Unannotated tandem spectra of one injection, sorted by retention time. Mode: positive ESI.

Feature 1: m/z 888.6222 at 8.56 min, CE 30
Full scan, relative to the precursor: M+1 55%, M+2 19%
124.9999 2
184.0732 100
618.9012 1
830.5738 4

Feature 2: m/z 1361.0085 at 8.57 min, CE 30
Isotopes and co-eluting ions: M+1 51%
184.0732 100
284.2817 7
313.5179 7

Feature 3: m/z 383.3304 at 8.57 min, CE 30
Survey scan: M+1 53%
66.8830 24
178.8847 25
212.8669 25
383.3304 100

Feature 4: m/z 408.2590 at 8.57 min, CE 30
79.0391 89
161.8684 94
248.0985 89
270.1814 100

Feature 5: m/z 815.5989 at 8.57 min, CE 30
86.0964 26
146.9816 62
184.0733 43
185.0772 5
610.4885 11
631.4696 21
632.4727 100
633.4764 7
755.4589 6
756.4665 29

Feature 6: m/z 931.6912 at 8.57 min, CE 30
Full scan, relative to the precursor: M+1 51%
184.0733 100
278.4520 66

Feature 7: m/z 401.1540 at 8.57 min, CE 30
59.8813 75
68.6404 82
73.6351 86
103.6736 91
106.6724 100
189.2996 87

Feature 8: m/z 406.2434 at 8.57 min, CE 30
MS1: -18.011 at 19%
86.6682 100
86.9860 85
89.6206 95
130.9579 94

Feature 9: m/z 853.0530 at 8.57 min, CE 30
91.0541 2
93.0696 2
95.0852 2
105.0698 1
107.0854 2
117.0695 1
119.0855 1
121.1011 2
131.0856 2
133.1016 1
135.1170 1
145.1014 1
146.9817 66
173.1330 1
184.0734 5
201.1641 1
363.2889 4
364.2936 1
487.2223 4
491.2543 1
647.5037 8
648.5073 3
669.4852 100
670.4885 51
793.4781 20
794.4787 11

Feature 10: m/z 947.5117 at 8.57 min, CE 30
141.9809 5
184.0732 100
300.0129 10
301.0122 5
524.3130 5

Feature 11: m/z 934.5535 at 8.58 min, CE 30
146.9812 28
669.4838 100
793.4790 70
799.6006 30
852.5480 47

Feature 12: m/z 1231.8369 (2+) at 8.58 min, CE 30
184.0732 100
207.1239 19
209.8402 15
211.8371 15
228.7286 15
341.3106 16
669.4882 29

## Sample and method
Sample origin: Caenorhabditis elegans
Instrument: Thermo Orbitrap ID-X Tribrid
Study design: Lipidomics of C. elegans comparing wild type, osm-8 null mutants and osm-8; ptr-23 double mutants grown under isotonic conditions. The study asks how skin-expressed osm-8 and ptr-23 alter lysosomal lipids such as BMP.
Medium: NGM plates with OP50, 51 mM NaCl
Method: positive mode lipidomics, C18
Genotype: wild type
Time: day 1 adult
Material: whole worms (day 1 adults)
Title: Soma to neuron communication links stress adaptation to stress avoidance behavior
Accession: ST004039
